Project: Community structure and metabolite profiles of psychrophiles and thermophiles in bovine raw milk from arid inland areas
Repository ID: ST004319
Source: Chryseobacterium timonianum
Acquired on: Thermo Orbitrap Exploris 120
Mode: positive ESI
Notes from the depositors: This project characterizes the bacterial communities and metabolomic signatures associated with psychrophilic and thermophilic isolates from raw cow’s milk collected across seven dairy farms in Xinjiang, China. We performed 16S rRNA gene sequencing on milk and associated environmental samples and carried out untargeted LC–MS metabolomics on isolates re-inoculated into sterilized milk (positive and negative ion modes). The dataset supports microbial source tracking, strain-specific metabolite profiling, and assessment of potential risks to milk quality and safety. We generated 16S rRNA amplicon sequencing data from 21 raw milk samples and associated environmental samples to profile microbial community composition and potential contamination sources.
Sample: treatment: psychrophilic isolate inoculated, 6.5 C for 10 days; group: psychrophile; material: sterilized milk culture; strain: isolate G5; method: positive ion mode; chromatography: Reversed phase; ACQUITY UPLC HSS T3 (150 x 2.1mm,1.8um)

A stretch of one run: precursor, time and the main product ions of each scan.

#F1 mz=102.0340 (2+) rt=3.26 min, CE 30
56.9649 : 218; 58.5047 : 108; 59.0604 : 20; 61.0077 : 29; 67.5101 : 144; 70.0127 : 322; 76.5150 : 47; 79.0180 : 999; 79.5200 : 35; 81.5208 : 24; 85.0286 : 35; 88.0232 : 263; 90.5259 : 82; 99.0333 : 21

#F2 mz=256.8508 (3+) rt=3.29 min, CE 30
81.0701 : 328; 85.0649 : 179; 102.0916 : 999; 123.1171 : 756; 143.0944 : 417; 164.6096 : 112; 193.1389 : 747; 193.6403 : 161; 202.1079 : 711; 234.1785 : 100; 245.1505 : 144; 302.1968 : 556; 324.2175 : 125; 345.2392 : 280

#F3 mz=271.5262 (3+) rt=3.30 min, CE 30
102.0916 : 584; 123.1170 : 519; 143.0940 : 585; 171.1256 : 282; 202.1084 : 999; 606.7025 : 227; 635.1334 : 229; 764.7643 : 237

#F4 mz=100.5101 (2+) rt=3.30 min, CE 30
51.9244 : 158; 55.0542 : 157; 56.9651 : 175; 59.0605 : 999; 60.6844 : 173; 70.0129 : 191; 79.0181 : 617; 88.0232 : 178

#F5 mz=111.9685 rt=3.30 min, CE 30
42.0340 : 189; 59.0494 : 12; 70.9419 : 48; 78.9990 : 66; 79.9973 : 29; 88.0043 : 999; 88.9523 : 14; 89.0021 : 462; 90.0014 : 33; 91.0060 : 15; 97.0097 : 287; 98.0073 : 156; 100.0126 : 37; 111.9689 : 22

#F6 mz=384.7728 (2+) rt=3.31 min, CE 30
81.0701 : 68; 102.0915 : 999; 123.1171 : 223; 184.1698 : 83; 193.1387 : 72; 202.1079 : 189; 234.1781 : 128; 284.1862 : 119; 334.7288 : 135; 335.2303 : 62; 384.7726 : 128; 485.2850 : 98; 585.3757 : 311; 586.3793 : 87

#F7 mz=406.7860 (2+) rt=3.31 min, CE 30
102.0915 : 999; 123.1177 : 257; 202.1075 : 296; 263.7415 : 211; 334.7279 : 304; 338.0370 : 241; 402.9121 : 261; 485.2839 : 368; 629.3975 : 286

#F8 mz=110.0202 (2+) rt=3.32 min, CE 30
77.9988 : 443; 86.0065 : 32; 87.0041 : 999; 87.5053 : 56; 88.0042 : 124; 89.5068 : 301; 98.0144 : 34; 98.5121 : 301; 99.5123 : 74; 110.0201 : 112; 113.9638 : 232; 118.5277 : 31; 131.9743 : 164; 154.9904 : 48

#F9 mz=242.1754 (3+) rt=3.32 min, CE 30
102.0915 : 404; 123.1172 : 999; 140.1440 : 606; 143.0936 : 502; 155.8710 : 337; 162.9940 : 300; 171.1257 : 394; 192.4742 : 291; 202.1066 : 648; 258.1711 : 561; 302.1979 : 353; 503.9242 : 361; 631.5572 : 326

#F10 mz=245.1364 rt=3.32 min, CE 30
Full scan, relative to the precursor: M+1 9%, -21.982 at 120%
56.4325 : 129; 82.3764 : 144; 109.0028 : 152; 121.4120 : 134; 144.5157 : 147; 227.5939 : 140; 245.1368 : 999

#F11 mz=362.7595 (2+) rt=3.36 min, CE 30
81.0699 : 143; 84.0810 : 116; 89.5345 : 96; 102.0917 : 999; 123.1169 : 415; 124.6877 : 85; 140.1443 : 187; 168.1550 : 95; 202.1082 : 354; 284.1856 : 92; 341.2466 : 282; 362.7609 : 169; 541.3502 : 231

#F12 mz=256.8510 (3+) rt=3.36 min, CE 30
81.0701 : 183; 102.0915 : 999; 103.0950 : 48; 123.1170 : 536; 145.0499 : 59; 164.6099 : 109; 193.1388 : 385; 193.6403 : 101; 202.1079 : 286; 284.1865 : 54; 302.1969 : 353; 303.2010 : 63; 324.2180 : 81; 345.2390 : 165

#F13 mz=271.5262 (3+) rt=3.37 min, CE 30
102.0917 : 362; 114.5654 : 149; 123.1171 : 999; 143.0946 : 670; 145.0500 : 237; 146.1181 : 206; 171.1260 : 243; 193.1390 : 232; 202.1078 : 884; 215.1514 : 474; 245.1501 : 159; 258.1719 : 264; 302.1979 : 166; 346.2255 : 271

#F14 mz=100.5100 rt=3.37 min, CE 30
42.0341 : 280; 59.0606 : 999; 70.0126 : 219; 79.0181 : 581

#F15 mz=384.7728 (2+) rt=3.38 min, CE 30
81.0700 : 60; 84.0809 : 38; 102.0916 : 999; 103.0949 : 47; 123.1171 : 190; 128.1072 : 41; 184.1700 : 39; 202.1078 : 129; 234.1781 : 56; 284.1868 : 93; 302.1966 : 39; 384.7731 : 55; 585.3754 : 308; 586.3775 : 94

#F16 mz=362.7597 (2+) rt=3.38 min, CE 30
81.0702 : 128; 84.0812 : 78; 102.0915 : 999; 103.0950 : 52; 123.1171 : 284; 140.1438 : 160; 202.1079 : 407; 203.1111 : 63; 284.1881 : 75; 341.2447 : 167; 362.7604 : 59; 541.3507 : 217; 542.3511 : 93; 586.3784 : 47

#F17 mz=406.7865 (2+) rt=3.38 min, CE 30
102.0913 : 999; 123.1171 : 640; 146.1175 : 765; 202.1080 : 517; 215.1523 : 559; 256.1913 : 490; 256.6935 : 330; 284.1848 : 266; 336.7284 : 265; 356.7416 : 922; 357.2451 : 312; 406.7871 : 545; 485.2885 : 321; 585.3726 : 264

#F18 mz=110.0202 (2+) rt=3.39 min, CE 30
77.9988 : 456; 86.0065 : 38; 87.0041 : 999; 87.5054 : 54; 88.0043 : 122; 89.5068 : 324; 98.0145 : 37; 98.5121 : 310; 99.5123 : 85; 110.0202 : 124; 113.9638 : 236; 118.5278 : 32; 131.9744 : 161; 154.9905 : 50

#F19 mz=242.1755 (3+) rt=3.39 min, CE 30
81.0700 : 372; 102.0916 : 966; 123.1170 : 999; 124.1205 : 105; 140.1436 : 228; 142.5966 : 97; 145.0504 : 114; 171.1257 : 411; 193.1388 : 208; 202.1079 : 535; 258.1706 : 508; 302.1966 : 279; 324.2178 : 104; 345.2388 : 160

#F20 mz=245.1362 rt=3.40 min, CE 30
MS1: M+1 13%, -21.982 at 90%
71.2076 : 47; 72.6819 : 51; 95.8199 : 51; 112.9754 : 49; 126.4296 : 48; 132.2712 : 54; 245.1362 : 999

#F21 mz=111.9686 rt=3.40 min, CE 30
42.0340 : 185; 43.0180 : 35; 70.9421 : 31; 78.9990 : 69; 79.9970 : 41; 88.0043 : 999; 89.0021 : 476; 90.0011 : 40; 95.0854 : 22; 97.0097 : 302; 98.0074 : 151; 100.0126 : 39; 108.0206 : 14; 111.9682 : 18

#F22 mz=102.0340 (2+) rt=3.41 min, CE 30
49.4995 : 27; 56.9649 : 213; 58.5046 : 89; 59.0607 : 34; 61.0077 : 34; 67.5101 : 164; 70.0127 : 300; 76.5153 : 43; 79.0180 : 999; 79.5200 : 44; 81.5207 : 28; 85.0286 : 26; 88.0232 : 260; 90.5259 : 125

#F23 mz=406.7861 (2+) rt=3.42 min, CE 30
102.0915 : 999; 123.1170 : 307; 146.1179 : 244; 184.1700 : 127; 202.1082 : 139; 215.1520 : 158; 246.1343 : 123; 256.1915 : 141; 356.7412 : 270; 357.2429 : 126; 406.7857 : 190; 529.3109 : 130; 629.4020 : 352; 630.4045 : 142

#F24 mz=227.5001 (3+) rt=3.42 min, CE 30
81.0702 : 302; 95.0855 : 219; 103.4749 : 224; 123.1172 : 999; 126.9996 : 191; 140.1437 : 249; 142.5965 : 302; 171.1260 : 623; 202.1081 : 636; 258.1701 : 831; 263.3510 : 205; 374.3582 : 210; 564.7507 : 207

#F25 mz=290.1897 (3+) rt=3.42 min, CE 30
123.1173 : 465; 124.1215 : 179; 132.6617 : 151; 138.8608 : 152; 143.0945 : 999; 159.5500 : 153; 195.9016 : 150; 202.1083 : 932; 245.1509 : 222; 302.1950 : 191

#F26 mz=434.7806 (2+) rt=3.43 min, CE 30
113.2282 : 152; 123.1173 : 444; 184.1340 : 220; 184.1710 : 163; 202.1082 : 999; 203.1099 : 203; 234.1782 : 198; 284.1879 : 203; 284.6847 : 842; 285.1821 : 283; 302.3808 : 175; 334.7272 : 315; 485.2886 : 223; 585.3724 : 283

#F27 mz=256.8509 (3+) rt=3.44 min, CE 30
81.0701 : 209; 102.0916 : 999; 103.0951 : 58; 123.1171 : 622; 145.0499 : 71; 164.6100 : 104; 193.1390 : 470; 193.6409 : 84; 202.1080 : 360; 284.1863 : 62; 302.1968 : 360; 303.1996 : 68; 324.2198 : 79; 345.2394 : 170

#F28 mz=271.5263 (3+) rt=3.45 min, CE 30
102.0915 : 999; 123.1171 : 760; 145.0499 : 138; 146.1179 : 403; 164.6097 : 206; 193.1389 : 302; 202.1078 : 443; 215.1521 : 321; 246.1340 : 103; 302.1964 : 253; 324.2174 : 118; 345.2396 : 163; 346.2226 : 336; 389.2650 : 117

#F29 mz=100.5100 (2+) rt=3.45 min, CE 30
56.8748 : 136; 58.5048 : 127; 59.0606 : 999; 70.0127 : 268; 79.0180 : 471; 88.0235 : 177; 121.6864 : 134; 148.5825 : 136

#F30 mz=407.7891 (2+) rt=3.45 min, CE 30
102.0915 : 999; 103.0950 : 79; 123.1169 : 216; 128.1073 : 66; 146.1178 : 332; 147.1212 : 42; 184.1701 : 46; 202.1075 : 154; 256.1914 : 76; 256.6938 : 39; 284.1863 : 75; 586.3693 : 55; 629.4048 : 221; 630.4077 : 163

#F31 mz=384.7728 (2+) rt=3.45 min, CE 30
81.0701 : 61; 102.0915 : 999; 123.1168 : 167; 128.1068 : 37; 184.1708 : 48; 202.1082 : 126; 219.9832 : 36; 234.1790 : 42; 284.1865 : 96; 302.1957 : 52; 384.7740 : 73; 402.2194 : 35; 585.3774 : 252; 586.3796 : 79

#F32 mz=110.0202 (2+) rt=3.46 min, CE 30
77.9989 : 442; 86.0066 : 41; 87.0041 : 999; 87.5055 : 54; 88.0043 : 109; 89.5068 : 317; 98.0145 : 31; 98.5122 : 345; 99.5124 : 76; 110.0202 : 154; 113.9639 : 237; 118.5278 : 38; 131.9745 : 160; 154.9906 : 54

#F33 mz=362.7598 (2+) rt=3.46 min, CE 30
92.0234 : 275; 102.0919 : 999; 117.7980 : 295; 123.1166 : 321; 125.2452 : 350; 302.9433 : 278; 670.5646 : 328

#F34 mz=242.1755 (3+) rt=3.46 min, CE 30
81.0699 : 300; 84.0811 : 97; 85.0651 : 133; 102.0915 : 999; 123.1170 : 875; 140.1443 : 175; 164.6104 : 89; 171.1265 : 374; 193.1392 : 227; 202.1079 : 554; 231.8999 : 126; 236.8790 : 103; 258.1705 : 514; 302.1960 : 241

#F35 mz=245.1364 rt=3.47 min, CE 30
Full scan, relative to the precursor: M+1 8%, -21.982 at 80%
60.7659 : 85; 68.6801 : 77; 97.5857 : 77; 178.5762 : 88; 245.1364 : 999

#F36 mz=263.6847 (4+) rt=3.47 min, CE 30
110.3453 : 258; 120.1664 : 197; 123.1172 : 971; 129.9380 : 218; 143.0947 : 683; 143.2113 : 198; 143.5967 : 231; 145.0511 : 307; 193.1390 : 838; 202.1076 : 999; 302.1994 : 312; 324.2189 : 242; 345.2387 : 258; 436.8635 : 224

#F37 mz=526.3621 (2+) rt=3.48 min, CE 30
123.1173 : 581; 184.1693 : 522; 202.1068 : 290; 334.7296 : 791; 335.2323 : 288; 375.7685 : 999; 376.2704 : 319; 475.9785 : 292; 476.3197 : 588; 485.2895 : 585; 526.3606 : 520; 585.3812 : 276; 868.5472 : 330; 960.2596 : 280

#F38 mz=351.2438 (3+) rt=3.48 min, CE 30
123.1174 : 999; 175.4102 : 289; 184.1341 : 511; 188.9463 : 305; 193.1390 : 938; 202.1089 : 886; 203.1111 : 274; 284.6849 : 331; 334.7297 : 532

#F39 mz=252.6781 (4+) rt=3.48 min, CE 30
123.1169 : 999; 143.0944 : 274; 171.1262 : 578; 193.0864 : 577; 202.1080 : 837; 258.1708 : 328; 772.8475 : 219

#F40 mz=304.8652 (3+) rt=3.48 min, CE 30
102.3796 : 339; 123.1172 : 768; 143.0945 : 999; 155.2753 : 292; 184.1334 : 444; 202.1081 : 627; 226.8961 : 428; 235.1166 : 324; 246.1339 : 438; 253.8822 : 372; 275.5218 : 396; 296.8315 : 328; 311.2920 : 324; 655.6774 : 346

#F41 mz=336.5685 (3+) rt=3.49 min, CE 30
123.1172 : 746; 140.1437 : 341; 171.1266 : 737; 184.1346 : 241; 193.1392 : 267; 202.1085 : 999; 245.1446 : 257; 258.1705 : 486; 264.2187 : 213; 303.2041 : 311; 304.4701 : 249; 368.3105 : 205

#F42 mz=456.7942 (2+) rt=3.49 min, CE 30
101.5301 : 489; 102.0920 : 631; 102.6319 : 509; 123.1174 : 639; 177.7384 : 552; 229.7933 : 548; 246.1329 : 999; 251.3217 : 527; 284.1874 : 529; 284.6836 : 923; 292.3715 : 491; 334.7284 : 761; 407.5672 : 509; 893.5626 : 583

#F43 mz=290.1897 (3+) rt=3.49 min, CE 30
102.0915 : 626; 123.1170 : 730; 143.0943 : 426; 145.0499 : 210; 193.1388 : 348; 193.6401 : 86; 202.1078 : 999; 203.1114 : 114; 243.1473 : 148; 245.1499 : 82; 302.1968 : 293; 324.2173 : 98; 345.2393 : 149; 402.2127 : 97

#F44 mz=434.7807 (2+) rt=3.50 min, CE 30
102.0915 : 999; 123.1171 : 466; 202.1078 : 962; 203.1112 : 90; 234.1780 : 137; 284.1865 : 238; 285.1861 : 77; 334.7282 : 255; 335.2310 : 82; 402.2135 : 74; 485.2866 : 293; 486.2910 : 80; 585.3755 : 193; 685.3903 : 127

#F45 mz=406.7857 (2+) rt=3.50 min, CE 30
87.0443 : 69; 102.0915 : 999; 103.0955 : 80; 123.1172 : 294; 144.1023 : 222; 146.1183 : 160; 147.8239 : 60; 202.1085 : 156; 284.1876 : 100; 406.7864 : 98; 585.3773 : 103; 586.3854 : 54; 629.4022 : 201; 630.4036 : 69

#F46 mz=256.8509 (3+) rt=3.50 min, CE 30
81.0701 : 260; 84.0813 : 80; 102.0915 : 999; 123.1171 : 754; 124.1205 : 71; 140.1436 : 119; 145.0499 : 101; 164.6093 : 106; 193.1387 : 440; 202.1078 : 378; 246.1335 : 108; 302.1970 : 359; 324.2157 : 83; 345.2388 : 191

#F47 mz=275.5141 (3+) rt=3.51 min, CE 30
123.1170 : 765; 140.1439 : 201; 143.0948 : 409; 145.0507 : 223; 149.0564 : 122; 159.9596 : 131; 171.1252 : 523; 202.1082 : 999; 245.1510 : 185; 258.1704 : 316; 259.3787 : 107; 381.7810 : 101

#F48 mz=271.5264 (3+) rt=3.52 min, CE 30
87.0445 : 240; 102.0915 : 999; 123.1171 : 864; 144.1024 : 580; 145.0509 : 126; 146.1187 : 110; 193.1395 : 327; 202.1078 : 516; 214.1441 : 126; 215.1527 : 203; 246.1329 : 107; 302.1980 : 231; 324.2178 : 106; 344.2084 : 147

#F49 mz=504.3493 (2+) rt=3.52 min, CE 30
123.1174 : 796; 140.1436 : 825; 162.6077 : 299; 202.1078 : 911; 216.2421 : 299; 310.7484 : 380; 312.7166 : 476; 334.7268 : 534; 341.2447 : 999; 423.3258 : 333; 454.3040 : 460; 485.2879 : 339; 504.3528 : 621; 666.8533 : 338

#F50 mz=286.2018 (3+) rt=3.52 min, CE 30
90.2301 : 460; 102.0918 : 999; 113.0890 : 375; 123.1171 : 560; 131.6019 : 403; 146.1176 : 452; 215.1515 : 571; 460.4134 : 399; 570.6824 : 400; 792.2778 : 450

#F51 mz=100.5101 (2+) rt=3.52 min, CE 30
46.4974 : 145; 55.0545 : 188; 56.9648 : 190; 59.0604 : 999; 67.5103 : 178; 70.0129 : 295; 79.0179 : 852; 88.0235 : 228; 126.4976 : 156

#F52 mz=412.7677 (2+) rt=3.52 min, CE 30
89.8864 : 150; 107.5222 : 165; 123.1172 : 222; 133.8641 : 152; 137.7729 : 142; 143.1393 : 148; 202.1075 : 999; 236.4591 : 225; 306.1410 : 150; 312.7144 : 328; 313.2189 : 185; 338.5354 : 159; 495.8637 : 185; 537.0861 : 168

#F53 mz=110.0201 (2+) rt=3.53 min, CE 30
77.9988 : 436; 86.0065 : 33; 87.0041 : 999; 87.5054 : 57; 88.0043 : 108; 89.5068 : 364; 98.0145 : 35; 98.5121 : 370; 99.5123 : 84; 110.0202 : 177; 113.9638 : 238; 118.5278 : 40; 131.9744 : 159; 154.9904 : 58

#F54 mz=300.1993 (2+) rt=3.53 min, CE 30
81.0702 : 193; 85.0649 : 299; 123.1170 : 493; 140.1436 : 180; 143.0939 : 573; 159.0656 : 248; 184.1340 : 173; 193.1390 : 231; 202.1075 : 613; 216.1237 : 999; 245.1501 : 163; 250.1552 : 625; 302.1960 : 214; 459.2709 : 284

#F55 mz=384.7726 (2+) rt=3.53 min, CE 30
98.9658 : 74; 102.0916 : 999; 105.2289 : 81; 123.1175 : 328; 146.7869 : 78; 202.1075 : 203; 281.3162 : 77; 284.1882 : 82; 300.2505 : 79; 585.3760 : 213; 586.3816 : 106; 722.6166 : 83

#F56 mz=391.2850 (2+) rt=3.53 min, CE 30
90.6068 : 121; 118.6250 : 130; 149.0238 : 999; 154.5716 : 120; 515.7714 : 129; 730.8635 : 162

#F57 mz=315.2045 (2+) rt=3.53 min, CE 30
76.7401 : 132; 85.4288 : 120; 92.7354 : 125; 102.0917 : 999; 123.1176 : 559; 157.6997 : 123; 171.9232 : 129; 193.1382 : 155; 202.1079 : 304; 265.1607 : 123; 270.2787 : 121; 315.2030 : 145; 346.1504 : 374; 446.2411 : 226

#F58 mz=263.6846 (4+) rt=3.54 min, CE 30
114.5655 : 115; 123.1171 : 999; 143.0944 : 435; 145.0500 : 220; 164.6096 : 129; 184.1332 : 112; 193.1389 : 795; 193.6405 : 212; 202.1079 : 931; 245.1502 : 165; 284.1855 : 136; 302.1969 : 484; 324.2167 : 147; 345.2395 : 246

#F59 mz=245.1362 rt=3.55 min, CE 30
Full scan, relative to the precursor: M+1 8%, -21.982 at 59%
50.8830 : 121; 62.5084 : 119; 66.1070 : 127; 70.6285 : 117; 92.5941 : 125; 137.8125 : 148; 171.3416 : 123; 189.1398 : 134; 245.1362 : 999

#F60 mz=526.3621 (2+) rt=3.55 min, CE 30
123.1171 : 768; 184.1700 : 598; 202.1078 : 737; 284.1863 : 385; 334.7284 : 734; 375.7677 : 999; 376.2693 : 427; 385.2708 : 406; 476.3179 : 474; 485.2859 : 470; 526.3625 : 623; 585.3752 : 584; 868.5546 : 806; 869.5568 : 334

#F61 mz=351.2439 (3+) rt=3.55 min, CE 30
123.1171 : 773; 143.0947 : 166; 184.1334 : 208; 193.1390 : 706; 193.6405 : 209; 202.1078 : 999; 234.1790 : 169; 284.1861 : 244; 284.6838 : 278; 285.1854 : 177; 302.1978 : 376; 334.7292 : 329; 485.2878 : 180; 585.3741 : 238

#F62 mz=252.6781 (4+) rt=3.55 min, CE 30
123.1171 : 999; 124.1207 : 109; 140.1438 : 178; 143.0944 : 310; 145.0499 : 190; 171.1257 : 662; 171.6275 : 106; 184.1335 : 102; 193.1389 : 368; 202.1079 : 848; 203.1112 : 103; 258.1705 : 389; 301.2136 : 101; 302.1960 : 188

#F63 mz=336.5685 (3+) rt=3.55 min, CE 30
123.1172 : 799; 140.1439 : 197; 171.1256 : 700; 171.6270 : 121; 184.1345 : 182; 184.1698 : 95; 193.1395 : 253; 202.1076 : 999; 212.1653 : 123; 258.1704 : 382; 284.1864 : 206; 302.1997 : 128; 312.7162 : 311; 485.2885 : 118

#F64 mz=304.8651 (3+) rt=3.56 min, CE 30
102.0917 : 729; 123.1171 : 999; 143.0946 : 208; 143.5969 : 161; 145.0500 : 365; 186.5864 : 148; 193.1396 : 179; 202.1079 : 859; 215.1513 : 247; 246.1341 : 248; 302.1965 : 436; 324.2182 : 181; 346.1524 : 218; 567.1851 : 153

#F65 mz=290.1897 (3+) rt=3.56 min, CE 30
123.1173 : 957; 125.9685 : 246; 143.0947 : 301; 145.0506 : 307; 171.1250 : 262; 202.1083 : 999; 246.1357 : 521; 258.1716 : 280; 337.9349 : 238

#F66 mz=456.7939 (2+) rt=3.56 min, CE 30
102.0915 : 999; 103.0958 : 104; 123.1174 : 321; 132.0601 : 92; 184.1703 : 120; 202.1081 : 365; 246.1335 : 162; 284.1845 : 99; 306.1967 : 139; 346.1515 : 193; 406.7514 : 107; 407.2510 : 104; 629.3300 : 137; 729.4158 : 196

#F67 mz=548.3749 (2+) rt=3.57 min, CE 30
135.7121 : 467; 146.7551 : 489; 184.1706 : 506; 193.3293 : 398; 202.1086 : 999; 300.9076 : 479; 397.7811 : 479; 408.1786 : 460; 548.3766 : 462; 629.3905 : 442; 728.4600 : 467

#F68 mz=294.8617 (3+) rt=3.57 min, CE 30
114.5655 : 114; 123.1171 : 691; 143.0944 : 868; 143.5960 : 144; 145.0501 : 135; 159.0657 : 173; 162.0766 : 130; 184.1334 : 174; 202.1078 : 999; 216.1236 : 397; 245.1503 : 228; 250.1547 : 334; 250.6564 : 104; 302.1966 : 358

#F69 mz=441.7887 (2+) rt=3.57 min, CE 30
123.1170 : 442; 184.1341 : 207; 184.1697 : 155; 202.1077 : 444; 216.1234 : 999; 234.1774 : 232; 284.1877 : 139; 284.6839 : 553; 285.1843 : 268; 334.7274 : 343; 391.7450 : 193; 441.7887 : 131; 485.2884 : 207; 585.3774 : 330

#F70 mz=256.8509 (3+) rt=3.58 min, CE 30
81.0702 : 337; 96.4670 : 180; 102.0914 : 999; 120.3488 : 234; 123.1175 : 656; 148.5992 : 175; 193.1391 : 530; 202.1082 : 456; 239.1315 : 172; 291.2240 : 186; 302.1985 : 360; 331.3871 : 230; 343.8516 : 211

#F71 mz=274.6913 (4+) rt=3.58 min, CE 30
123.1171 : 999; 143.0947 : 353; 145.0500 : 340; 146.1184 : 173; 164.6101 : 184; 165.1086 : 155; 193.1385 : 478; 202.1078 : 897; 215.1521 : 318; 245.1489 : 150; 246.1354 : 119; 302.1957 : 367; 345.2400 : 146; 346.2212 : 177

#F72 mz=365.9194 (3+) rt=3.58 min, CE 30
123.1172 : 965; 164.1639 : 286; 202.1075 : 999; 215.1517 : 308; 270.4652 : 271; 284.1836 : 401; 302.1958 : 281; 334.7282 : 330; 346.2288 : 332; 359.2086 : 247; 432.1781 : 271; 510.7306 : 306

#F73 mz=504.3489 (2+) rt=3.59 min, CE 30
123.1172 : 635; 140.1439 : 901; 202.1080 : 999; 234.2571 : 202; 284.1874 : 407; 312.7170 : 434; 334.7290 : 974; 341.2447 : 820; 353.7563 : 338; 454.3066 : 274; 485.2836 : 404; 548.8359 : 266; 573.9394 : 258; 585.3756 : 326

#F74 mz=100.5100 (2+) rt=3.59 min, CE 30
45.6301 : 141; 55.0544 : 187; 56.9652 : 266; 59.0605 : 999; 70.0128 : 425; 79.0180 : 738; 83.0855 : 147; 94.6027 : 141; 113.5294 : 154; 143.2789 : 148; 148.2434 : 154

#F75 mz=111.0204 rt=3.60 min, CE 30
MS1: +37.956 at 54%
42.0339 : 180; 68.9934 : 15; 77.9988 : 313; 78.9987 : 18; 87.0041 : 999; 88.0043 : 258; 89.0019 : 53; 90.0082 : 12; 96.0094 : 45; 97.0096 : 77; 98.0073 : 16; 99.0134 : 23; 107.0197 : 13

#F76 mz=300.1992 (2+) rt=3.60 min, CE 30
73.8385 : 197; 81.0700 : 214; 102.0925 : 191; 115.5793 : 214; 123.1176 : 591; 143.0942 : 999; 143.5968 : 339; 184.1329 : 190; 193.1387 : 336; 202.1081 : 284; 245.1507 : 384; 250.1553 : 367; 344.6866 : 211; 368.0466 : 184

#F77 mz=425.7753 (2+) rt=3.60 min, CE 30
123.1171 : 378; 143.0945 : 91; 184.1333 : 266; 202.1086 : 328; 264.6692 : 132; 284.1857 : 100; 284.6838 : 999; 285.1849 : 354; 384.7385 : 283; 385.2379 : 148; 425.7779 : 293; 485.2897 : 125; 528.3282 : 95; 567.3748 : 74

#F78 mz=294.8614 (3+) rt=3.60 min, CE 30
114.5654 : 192; 123.1171 : 695; 143.0945 : 999; 143.5959 : 148; 145.0497 : 124; 159.0651 : 123; 184.1334 : 250; 202.1079 : 801; 216.1235 : 500; 227.1398 : 126; 245.1501 : 246; 250.1551 : 208; 302.1972 : 179; 416.2301 : 139

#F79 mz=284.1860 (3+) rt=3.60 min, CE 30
114.5655 : 164; 123.1171 : 723; 143.0944 : 999; 143.5961 : 156; 145.0497 : 157; 184.1336 : 234; 190.1246 : 152; 202.1078 : 952; 203.1118 : 90; 227.1397 : 130; 243.1478 : 120; 245.1506 : 220; 284.1868 : 89; 402.2128 : 91

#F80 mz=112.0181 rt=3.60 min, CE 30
42.0339 : 176; 70.9421 : 23; 78.9989 : 58; 79.9971 : 35; 88.0043 : 999; 89.0020 : 504; 90.0008 : 48; 91.0061 : 16; 97.0097 : 259; 98.0074 : 172; 99.0066 : 16; 100.0120 : 44; 101.0115 : 19; 112.0186 : 34

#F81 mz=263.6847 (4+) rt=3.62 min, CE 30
123.1171 : 999; 143.0945 : 420; 145.0502 : 207; 162.0759 : 109; 164.6102 : 145; 193.1389 : 816; 193.6401 : 208; 202.1078 : 891; 245.1505 : 113; 284.1860 : 198; 302.1967 : 487; 303.2013 : 115; 324.2182 : 162; 345.2393 : 265

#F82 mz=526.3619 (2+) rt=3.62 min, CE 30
123.1171 : 934; 184.1699 : 714; 202.1078 : 745; 284.1861 : 456; 334.7281 : 786; 375.7676 : 951; 376.2690 : 420; 385.2718 : 528; 476.3172 : 477; 485.2859 : 615; 526.3627 : 724; 585.3748 : 681; 868.5551 : 999; 869.5597 : 486

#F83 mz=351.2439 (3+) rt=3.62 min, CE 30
123.1171 : 846; 184.1334 : 172; 184.1705 : 131; 193.1389 : 658; 202.1078 : 999; 234.1783 : 135; 284.1865 : 286; 284.6841 : 219; 285.1845 : 159; 302.1965 : 388; 334.7292 : 369; 335.2323 : 140; 485.2854 : 203; 585.3752 : 227

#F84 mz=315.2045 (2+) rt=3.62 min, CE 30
81.0701 : 63; 84.0812 : 56; 102.0914 : 999; 103.0953 : 38; 123.1171 : 247; 124.1207 : 32; 128.1073 : 58; 145.0489 : 52; 155.4873 : 31; 184.1705 : 37; 193.1388 : 82; 202.1069 : 47; 446.2406 : 200; 447.2416 : 49

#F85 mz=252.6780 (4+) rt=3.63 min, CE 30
123.1171 : 999; 140.1435 : 182; 143.0943 : 328; 145.0501 : 191; 171.1257 : 655; 171.6276 : 116; 193.1390 : 380; 202.1079 : 846; 212.1648 : 105; 258.1708 : 417; 284.1852 : 98; 302.1965 : 169; 324.2160 : 111; 345.2409 : 98

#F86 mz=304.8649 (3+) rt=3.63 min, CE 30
102.0915 : 999; 103.0944 : 67; 106.5436 : 49; 123.1170 : 540; 124.1203 : 53; 193.1389 : 321; 202.1074 : 352; 208.8838 : 63; 302.1966 : 83; 324.2161 : 92; 346.1521 : 169; 446.2421 : 110; 475.3208 : 57; 787.4049 : 56

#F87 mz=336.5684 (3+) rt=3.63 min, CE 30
119.0655 : 91; 123.1174 : 999; 140.1443 : 222; 144.5265 : 96; 171.1260 : 683; 193.1394 : 241; 202.1076 : 915; 258.1709 : 395; 284.1876 : 252; 285.1836 : 122; 301.2117 : 128; 302.1979 : 216; 312.7165 : 229; 485.2840 : 232

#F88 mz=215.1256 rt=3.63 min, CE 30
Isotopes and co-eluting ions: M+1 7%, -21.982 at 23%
67.0084 : 48; 112.8585 : 53; 159.0663 : 57; 215.1257 : 999

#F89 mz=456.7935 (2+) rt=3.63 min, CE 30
102.0916 : 999; 115.1157 : 49; 123.1172 : 162; 124.1203 : 55; 126.6555 : 51; 202.1086 : 99; 223.2376 : 57; 318.0518 : 49; 318.0998 : 58; 346.1498 : 74; 385.2712 : 56; 502.5914 : 52; 729.4173 : 147

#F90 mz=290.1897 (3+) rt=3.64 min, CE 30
102.0916 : 957; 123.1179 : 999; 145.0505 : 303; 171.1266 : 231; 202.1086 : 634; 203.1133 : 176; 346.1498 : 305; 371.6868 : 189; 414.4094 : 194; 545.3898 : 198; 552.6293 : 184

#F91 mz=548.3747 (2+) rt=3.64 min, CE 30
123.1171 : 905; 146.1179 : 969; 184.1701 : 640; 202.1077 : 551; 246.1333 : 406; 322.3770 : 439; 356.7433 : 783; 397.7819 : 836; 398.2890 : 427; 548.3770 : 999; 567.3501 : 457; 629.4038 : 581; 912.5745 : 922; 913.5720 : 423
